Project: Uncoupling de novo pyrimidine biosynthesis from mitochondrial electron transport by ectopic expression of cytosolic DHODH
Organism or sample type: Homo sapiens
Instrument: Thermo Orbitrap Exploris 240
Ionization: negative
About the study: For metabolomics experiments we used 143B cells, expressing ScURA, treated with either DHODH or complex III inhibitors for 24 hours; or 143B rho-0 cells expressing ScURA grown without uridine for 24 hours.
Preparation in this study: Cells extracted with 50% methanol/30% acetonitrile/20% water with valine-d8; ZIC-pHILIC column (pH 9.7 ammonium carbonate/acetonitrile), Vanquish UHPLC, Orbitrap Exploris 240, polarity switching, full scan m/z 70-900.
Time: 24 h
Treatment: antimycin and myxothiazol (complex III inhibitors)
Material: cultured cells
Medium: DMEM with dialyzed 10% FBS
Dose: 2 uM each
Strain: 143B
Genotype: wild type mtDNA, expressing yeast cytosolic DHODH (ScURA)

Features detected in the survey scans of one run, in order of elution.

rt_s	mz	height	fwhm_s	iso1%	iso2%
206	60.986	5.6e5	8	-	-
206	190.010	2.9e5	14	-	-
207	166.994	2.3e5	6	-	-
207	167.058	2.3e5	10	-	-
208	226.863	5.4e5	22	-	-
209	100.986	1.9e5	20	-	-
209	317.079	1.8e5	17	-	-
210	85.029	2.9e5	22	-	-
210	301.042	1.9e5	7	-	-
211	311.169	2.1e5	16	-	-
212	205.160	2.4e5	5	-	-
212	113.024	1.5e5	15	-	-
212	170.997	1.2e5	10	-	-
212	351.132	3.1e5	7	-	-
212	269.249	1.6e5	7	-	-
213	60.987	6.3e5	12	-	-
213	61.000	4.9e5	4	-	-
214	279.060	6.1e5	11	-	-
215	94.981	9.2e5	49	-	-
215	315.096	4.5e5	8	-	-
215	249.049	2.6e5	9	-	-
215	74.025	1.7e5	10	-	-
216	204.064	3.2e5	11	-	-
217	147.045	9.4e5	14	-	-
217	89.043	1.9e5	16	-	-
217	229.083	1.4e5	10	-	-
219	355.186	1.9e5	14	-	-
219	281.161	1.8e5	24	-	-
220	115.076	2.2e5	21	-	-
220	231.943	1.9e5	7	-	-
221	135.066	3.1e5	14	-	-
221	213.186	1.5e5	6	-	-
222	91.040	5.3e5	13	-	-
222	199.000	2.5e5	99	-	-
222	86.025	1.2e5	10	-	-
223	63.993	2.5e5	15	-	-
223	430.993	2.3e5	10	-	-
223	115.004	1.4e5	9	-	-
225	273.076	9.2e5	14	-	-
225	358.053	2.0e5	7	-	-
225	198.904	1.7e5	7	-	-
226	61.001	3.6e5	6	-	-
226	185.082	1.6e5	17	-	-
226	61.004	2.8e5	20	-	-
226	185.155	2.0e5	28	-	-
226	131.071	1.6e5	14	-	-
227	280.079	3.0e5	8	-	-
227	167.058	1.5e5	12	-	-
228	297.990	2.1e5	9	-	-
229	226.864	4.5e5	18	-	-
229	364.037	3.1e5	10	-	-
229	157.087	2.5e5	79	-	-
229	60.009	2.0e5	31	-	-
231	515.062	1.5e5	4	-	-
231	234.995	1.4e5	10	-	-
232	213.013	9.4e5	46	-	-
232	68.996	2.0e5	23	-	-
233	235.121	1.8e5	9	-	-
236	325.184	2.4e5	13	-	-
236	269.249	1.9e5	21	-	-
236	317.079	1.6e5	11	-	-
237	280.063	3.6e5	27	-	-
238	247.994	2.3e5	25	-	-
238	74.025	1.3e5	11	-	-
240	295.034	2.6e5	25	-	-
241	218.086	3.2e5	26	-	-
241	256.240	1.8e5	7	-	-
241	131.071	1.5e5	7	-	-
242	339.122	1.0e6	32	19	-
242	430.084	9.1e5	22	20	-
242	490.147	4.7e5	29	-	-
242	581.108	3.9e5	6	-	-
242	339.199	1.8e5	14	-	-
243	166.994	1.3e5	12	-	-
244	199.134	1.7e5	24	-	-
245	171.066	2.1e5	5	-	-
246	89.043	2.2e5	49	-	-
247	60.986	5.3e5	7	-	-
247	641.172	2.4e5	23	-	-
247	143.108	2.0e5	43	-	-
247	285.271	1.8e5	17	-	-
248	257.078	5.1e5	22	-	-
250	131.071	2.6e5	5	-	-
250	129.032	1.3e5	21	-	-
250	169.123	1.0e5	11	-	-
251	227.960	6.7e5	5	-	-
251	226.865	3.5e5	12	-	-
251	129.019	2.6e5	24	-	-
252	325.184	1.9e5	13	-	-
252	68.996	2.4e5	26	-	-
252	143.071	2.2e5	44	-	-
252	91.040	1.2e5	10	-	-
253	150.017	4.8e5	40	-	-
253	213.186	1.7e5	15	-	-
254	317.079	2.6e5	20	-	-
256	115.004	8.2e5	17	-	-
256	155.010	7.9e5	11	-	-
256	301.042	3.7e5	11	-	-
257	208.028	1.5e6	23	-	-
257	71.014	4.2e5	21	-	-
257	368.107	2.5e5	31	-	-
257	174.041	2.0e5	19	-	-
257	170.997	8.8e4	8	-	-
258	111.020	2.7e5	18	-	-
258	102.064	1.1e5	10	-	-
259	187.072	6.9e5	40	-	-
259	269.249	1.7e5	24	-	-
260	238.128	1.2e5	4	-	-
262	116.929	2.6e5	12	-	-
262	297.070	1.8e5	17	-	-
262	281.161	1.8e5	8	-	-
265	131.071	1.8e5	20	-	-
265	213.186	1.2e5	12	-	-
266	190.010	3.2e5	8	-	-
267	167.058	2.1e5	16	-	-
268	173.082	2.2e5	27	-	-
268	194.906	1.6e5	8	-	-
268	76.970	1.6e5	6	-	-
269	60.986	5.8e5	6	-	-
269	311.169	2.1e5	16	-	-
269	124.991	1.6e5	19	-	-
270	146.046	1.7e6	21	-	-
270	199.134	1.3e5	5	-	-
272	185.082	1.4e5	12	-	-
273	157.087	2.2e5	15	-	-
273	143.108	2.1e5	40	-	-
274	60.986	6.5e5	6	-	-
274	61.011	1.2e5	9	-	-
275	84.009	2.6e5	38	-	-
275	170.997	2.0e5	13	-	-
275	121.029	1.9e5	52	-	-
275	170.080	1.9e5	15	-	-
275	102.056	1.5e5	16	-	-
276	281.160	1.8e5	13	-	-
277	60.009	2.4e5	57	-	-
277	116.035	1.6e5	5	-	-
278	185.118	2.9e5	74	-	-
278	167.035	2.8e5	21	-	-
278	178.903	2.0e5	7	-	-
279	238.128	2.7e5	14	-	-
280	235.121	2.5e5	18	-	-
280	166.994	1.2e5	9	-	-
282	185.082	1.4e5	10	-	-
284	60.986	6.7e5	14	-	-
284	129.092	1.2e5	7	-	-
285	194.906	2.2e5	17	-	-
285	157.087	2.2e5	11	-	-
285	113.024	1.8e5	16	-	-
286	101.061	1.7e6	113	-	-
286	61.000	5.1e5	8	-	-
288	89.024	1.1e6	76	-	-
288	129.039	1.6e5	10	-	-
288	102.056	1.5e5	10	-	-
290	89.043	2.0e5	14	-	-
290	213.150	1.7e5	17	-	-
290	272.018	1.7e5	8	-	-
290	325.184	1.1e5	9	-	-
291	319.077	5.1e5	12	-	-
291	226.863	4.8e5	29	-	-
292	73.030	7.2e5	19	-	-
292	60.987	4.4e5	7	-	-
293	233.021	3.0e5	21	-	-
293	337.087	2.4e5	8	-	-
293	61.005	1.7e5	5	-	-
293	256.094	3.7e5	19	-	-
293	188.036	2.8e5	17	-	-
294	281.161	2.1e5	9	-	-
294	269.248	1.5e5	20	-	-
296	322.009	3.0e5	13	-	-
296	224.166	1.7e5	17	-	-
296	271.228	1.3e5	10	-	-
297	68.996	2.6e5	44	-	-
297	76.970	1.5e5	7	-	-
298	185.155	1.6e5	14	-	-
299	192.034	6.7e5	40	-	-
299	206.047	2.5e5	43	-	-
300	226.864	4.2e5	8	-	-
300	199.134	1.7e5	14	-	-
301	215.129	1.7e5	5	-	-
302	127.076	2.0e5	5	-	-
302	165.041	1.9e5	53	-	-
302	374.115	1.7e5	11	-	-
302	115.076	1.6e5	26	-	-
302	131.071	1.6e5	19	-	-
303	174.957	1.5e5	9	-	-
303	183.103	1.2e5	6	-	-
305	171.066	1.5e6	26	-	-
305	115.004	5.3e5	16	-	-
305	121.029	1.3e5	7	-	-
306	451.136	2.3e5	18	-	-
306	285.271	2.2e5	7	-	-
307	91.022	8.2e5	73	-	-
307	167.058	1.9e5	5	-	-
307	213.186	1.4e5	8	-	-
307	146.025	1.1e5	10	-	-
308	429.154	1.1e6	15	-	-
308	116.929	1.5e5	7	-	-
308	288.060	2.5e5	16	-	-
308	655.226	1.9e5	8	-	-
308	418.105	1.2e5	6	-	-
309	407.172	5.3e5	9	-	-
310	225.064	9.8e5	23	-	-
310	414.170	9.0e5	19	19	-
310	640.242	4.2e5	11	-	-
310	392.125	2.7e5	14	-	-
310	71.014	2.5e5	17	-	-
311	199.170	5.9e5	82	-	-
311	172.070	2.1e5	19	-	-
312	101.061	1.6e6	47	-	-
312	430.157	4.2e5	13	-	-
312	323.041	2.3e5	8	-	-
312	170.997	1.9e5	33	-	-
313	265.057	3.4e5	23	-	-
313	102.056	1.8e5	18	-	-
313	127.076	1.7e5	7	-	-
313	281.161	1.7e5	7	-	-
314	430.993	2.1e5	21	-	-
314	60.975	1.5e5	11	-	-
315	87.045	2.8e5	49	-	-
315	206.067	1.7e5	12	-	-
317	285.271	2.6e5	7	-	-
317	143.108	1.8e5	25	-	-
318	271.228	1.9e5	9	-	-
318	226.068	1.9e5	16	-	-
318	146.966	1.6e5	8	-	-
319	96.970	4.5e5	33	-	-
321	100.986	2.7e5	46	-	-
321	331.029	1.6e5	8	-	-
321	178.903	1.4e5	13	-	-
322	226.863	4.9e5	35	-	-
323	74.025	1.6e5	7	-	-
324	131.071	1.8e5	6	-	-
325	60.968	1.6e5	12	-	-
326	60.999	6.1e5	19	-	-
326	60.987	6.0e5	5	-	-
326	163.062	3.5e5	63	-	-
328	60.009	2.8e5	38	-	-
329	269.248	2.0e5	9	-	-
329	235.121	1.9e5	22	-	-
329	102.056	1.7e5	9	-	-
329	243.062	1.6e5	10	-	-
330	146.966	2.3e5	18	-	-
331	124.122	9.0e5	6	-	-
331	143.071	2.3e5	42	-	-
331	290.029	1.3e5	12	-	-
332	221.155	2.4e5	16	-	-
332	167.058	2.3e5	38	-	-
332	205.160	1.9e5	44	-	-
332	98.967	1.4e5	28	-	-
333	178.903	1.8e5	4	-	-
334	89.043	2.0e5	29	-	-
334	96.009	1.2e5	9	-	-
335	94.981	1.4e6	109	-	-
336	106.041	1.2e6	8	-	-
336	171.139	4.3e5	32	-	-
336	296.073	2.3e5	6	-	-
336	184.961	3.5e5	8	-	-
336	115.076	2.4e5	9	-	-
336	233.078	1.5e5	7	-	-
337	71.014	1.6e5	30	-	-
338	117.075	3.2e5	18	-	-
338	213.150	2.1e5	31	-	-
338	166.994	2.1e5	47	-	-
339	61.003	2.5e5	35	-	-
339	238.128	1.8e5	11	-	-
339	299.026	1.5e5	8	-	-
340	237.134	2.1e5	124	-	-
341	116.929	7.0e5	6	-	-
341	172.958	2.8e5	7	-	-
342	226.864	5.2e5	7	-	-
342	185.082	1.9e5	5	-	-
342	313.004	1.3e5	7	-	-
343	182.964	7.8e5	21	-	-
343	135.030	5.5e5	16	-	-
343	199.000	2.4e5	47	-	-
344	60.986	5.5e5	10	-	-
344	168.050	2.0e5	11	-	-
344	76.970	1.7e5	7	-	-
345	281.160	2.1e5	30	-	-
345	121.029	1.7e5	15	-	-
346	206.047	3.6e5	33	-	-
346	60.009	2.6e5	27	-	-
346	165.041	2.3e5	35	-	-
347	74.025	1.7e5	36	-	-
347	129.019	9.8e4	9	-	-
348	185.155	1.8e5	26	-	-
348	308.057	1.1e5	7	-	-
349	142.917	2.9e5	8	-	-
349	140.919	3.1e5	9	-	-
350	60.999	7.7e5	6	-	-
350	254.882	1.9e5	11	-	-
350	105.056	1.6e5	10	-	-
351	131.071	1.4e5	10	-	-
352	114.056	5.0e5	15	-	-
352	134.894	3.9e5	5	-	-
352	224.013	2.0e5	5	-	-
353	85.029	2.7e5	7	-	-
353	252.884	1.7e5	18	-	-
353	102.064	1.4e5	21	-	-
354	102.056	1.8e5	19	-	-
354	163.896	1.3e5	9	-	-
355	128.035	1.4e6	4	-	-
355	136.892	8.5e5	4	-	-
357	206.067	2.1e5	23	-	-
358	78.919	1.1e6	25	-	-
358	187.038	2.9e5	9	-	-
358	273.101	2.7e5	18	-	-
359	115.076	1.7e5	18	-	-
359	311.169	1.5e5	35	-	-
360	80.917	1.2e6	31	-	-
360	292.005	1.8e5	19	-	-
361	328.168	5.2e5	27	-	-
361	281.078	4.4e5	23	-	-
361	165.837	3.3e5	7	-	-
361	142.917	1.6e5	6	-	-
362	237.124	1.2e6	32	-	-
362	306.013	2.0e5	32	-	-
362	114.020	1.5e5	10	-	-
362	170.997	2.9e5	16	-	-
362	182.825	2.2e5	16	-	-
362	330.165	2.1e5	27	-	-
362	329.152	1.8e5	13	-	-
362	119.947	1.2e5	13	-	-
363	312.908	3.1e5	11	-	-
363	329.172	1.5e5	6	-	-
364	92.928	1.7e6	7	-	-
364	112.986	1.6e6	13	-	-
364	237.134	2.1e5	13	-	-
364	138.020	1.1e5	7	-	-
365	208.934	9.2e5	26	-	-
365	192.034	7.0e5	20	-	-
365	330.919	3.2e5	10	-	-
365	166.837	2.8e5	19	-	-
365	136.877	2.6e5	10	-	-
365	363.971	2.3e5	20	-	-
365	325.184	1.8e5	18	-	-
365	421.929	1.7e5	12	-	-
365	205.083	1.6e5	17	-	-
365	185.155	1.4e5	6	-	-
365	150.887	1.4e5	18	-	-
365	268.801	1.3e5	7	-	-
365	89.043	1.3e5	6	-	-
366	200.806	1.7e5	6	-	-
367	304.016	2.7e5	31	-	-
367	138.875	2.4e5	12	-	-
367	361.974	2.0e5	10	-	-
367	140.872	1.2e5	9	-	-
367	175.072	1.2e5	6	-	-
367	365.968	1.1e5	7	-	-
368	164.839	7.0e5	10	-	-
368	575.110	1.7e5	8	-	-
368	168.832	1.7e5	25	-	-
368	224.165	1.6e5	25	-	-
369	94.925	1.6e6	30	-	-
369	132.946	6.0e5	31	-	-
369	306.076	5.6e5	14	-	-
369	169.098	5.1e5	21	-	-
369	226.863	3.8e5	40	-	-
369	187.109	2.7e5	8	-	-
369	134.943	2.7e5	16	-	-
369	256.059	2.6e5	18	-	-
369	144.866	1.8e5	19	-	-
369	232.925	1.4e5	13	-	-
369	242.103	1.4e5	33	-	-
369	76.970	1.3e5	8	-	-
369	198.809	1.1e5	15	-	-
370	188.093	5.8e5	21	-	-
370	174.947	3.6e5	14	-	-
370	86.000	1.1e5	7	-	-
371	573.115	8.5e5	10	26	-
371	246.109	2.1e5	23	-	-
371	377.085	2.1e5	32	-	-
371	281.160	1.5e5	13	-	-
371	213.186	1.5e5	10	-	-
371	209.934	1.1e5	18	-	-
371	252.941	1.0e5	6	-	-
372	217.030	1.2e6	4	-	-
372	196.065	5.9e5	13	-	-
372	164.039	2.7e5	11	-	-
372	164.838	2.1e5	20	-	-
372	166.994	1.1e5	7	-	-
372	198.954	1.1e5	7	-	-
373	259.130	2.4e5	16	-	-
373	297.981	2.2e5	21	-	-
373	108.902	1.2e5	15	-	-
373	391.153	1.2e5	9	-	-
374	376.118	5.4e5	8	-	-
374	210.932	3.8e5	22	-	-
374	218.103	3.2e5	6	-	-
374	240.022	2.9e5	16	-	-
374	136.892	2.8e5	12	-	-
374	178.054	2.6e5	22	-	-
374	383.122	2.6e5	15	-	-
374	286.912	2.3e5	22	-	-
374	451.109	1.9e5	17	-	-
374	238.128	1.9e5	34	-	-
374	71.014	1.5e5	25	-	-
374	121.029	1.4e5	15	-	-
374	115.076	1.3e5	18	-	-
374	193.108	8.7e4	6	-	-
